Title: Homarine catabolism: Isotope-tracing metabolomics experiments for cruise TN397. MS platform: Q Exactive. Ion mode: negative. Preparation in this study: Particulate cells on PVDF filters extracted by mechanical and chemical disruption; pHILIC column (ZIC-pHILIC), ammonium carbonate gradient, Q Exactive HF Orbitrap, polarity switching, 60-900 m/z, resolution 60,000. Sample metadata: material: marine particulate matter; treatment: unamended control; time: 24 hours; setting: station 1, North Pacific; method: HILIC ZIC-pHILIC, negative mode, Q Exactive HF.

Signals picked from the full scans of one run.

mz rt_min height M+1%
230.1048 0.84 6.2e4 -
164.0571 0.84 6.2e4 -
137.0541 0.84 5.4e4 -
222.9699 0.84 4.3e4 -
88.9869 0.85 4.6e4 -
473.2831 0.87 5.2e4 -
61.0026 0.91 1.2e5 -
215.0097 0.91 4.0e4 -
61.0044 0.94 8.8e4 -
61.9695 0.96 6.6e4 -
66.0166 0.97 5.8e4 -
200.0574 0.97 4.9e4 -
228.0698 0.99 5.4e4 -
211.0735 1.00 7.2e4 -
93.0196 1.00 6.9e4 -
154.0614 1.00 6.9e4 -
237.0894 1.00 6.4e4 -
182.0468 1.00 6.1e4 -
107.0604 1.00 5.7e4 -
110.0713 1.00 5.7e4 -
178.0728 1.00 5.2e4 -
85.0032 1.00 5.2e4 -
230.1048 1.00 5.2e4 -
149.0541 1.00 4.6e4 -
176.0460 1.00 4.3e4 -
90.0086 1.02 3.6e5 -
228.0891 1.02 6.5e4 -
129.0297 1.02 5.5e4 -
90.9702 1.02 4.5e4 -
119.0435 1.02 4.4e4 -
158.0545 1.02 4.3e4 -
143.0354 1.03 6.9e4 -
193.0728 1.03 5.8e4 -
137.0711 1.03 5.4e4 -
229.0845 1.03 5.1e4 -
159.0304 1.03 4.4e4 -
117.0199 1.06 1.0e5 -
108.0445 1.06 4.1e4 -
249.1780 1.08 4.6e4 -
243.1000 1.11 3.9e4 -
88.9869 1.13 5.3e4 -
68.0243 1.16 5.7e4 -
157.0115 1.17 6.3e4 -
61.0359 1.19 1.0e5 -
293.1764 1.19 7.3e4 -
123.5963 1.19 4.1e4 -
61.0018 1.20 1.8e5 -
91.0389 1.20 5.9e4 -
61.0093 1.22 5.5e4 -
117.0911 1.22 4.6e4 -
149.0541 1.22 4.4e4 -
176.0574 1.23 7.0e4 -
182.0468 1.23 6.1e4 -
164.0571 1.23 4.1e4 -
94.0036 1.25 6.3e4 -
298.9434 1.26 2.2e5 -
365.0609 1.26 6.7e4 -
221.1547 1.26 5.3e4 -
61.0100 1.26 4.9e4 -
249.0480 1.26 4.0e4 -
351.0454 1.28 2.0e5 -
315.0644 1.28 1.2e5 -
301.0483 1.29 2.5e5 -
337.0156 1.29 6.3e4 -
336.3278 1.29 5.5e4 -
61.0018 1.31 2.2e5 -
287.0328 1.31 2.0e5 -
567.2302 1.31 1.5e5 -
293.1763 1.32 1.1e5 -
353.0106 1.34 7.4e4 -
237.0357 1.35 3.2e5 -
391.1251 1.35 6.1e4 -
222.9700 1.35 5.0e4 -
123.0383 1.35 4.2e4 -
123.0667 1.37 1.9e5 -
273.0031 1.37 1.1e5 -
251.0513 1.37 6.6e4 -
97.9720 1.38 7.0e4 -
122.0544 1.38 6.8e4 -
207.0659 1.38 6.6e4 -
126.0663 1.38 5.7e4 -
199.1700 1.38 5.6e4 -
64.0181 1.38 4.9e4 -
185.1542 1.38 4.0e4 -
148.0621 1.40 1.6e5 -
117.0197 1.40 1.4e5 -
156.0560 1.40 1.3e5 -
147.0304 1.40 1.2e5 -
203.0134 1.40 1.0e5 -
119.0104 1.40 8.3e4 -
132.0387 1.40 7.8e4 -
106.0199 1.40 4.4e4 -
91.0389 1.40 4.1e4 -
61.0270 1.41 1.1e5 -
61.0103 1.41 6.7e4 -
178.0728 1.41 6.0e4 -
76.0028 1.43 2.1e5 -
319.1038 1.43 1.7e5 -
138.0300 1.43 1.7e5 -
162.9817 1.43 1.6e5 -
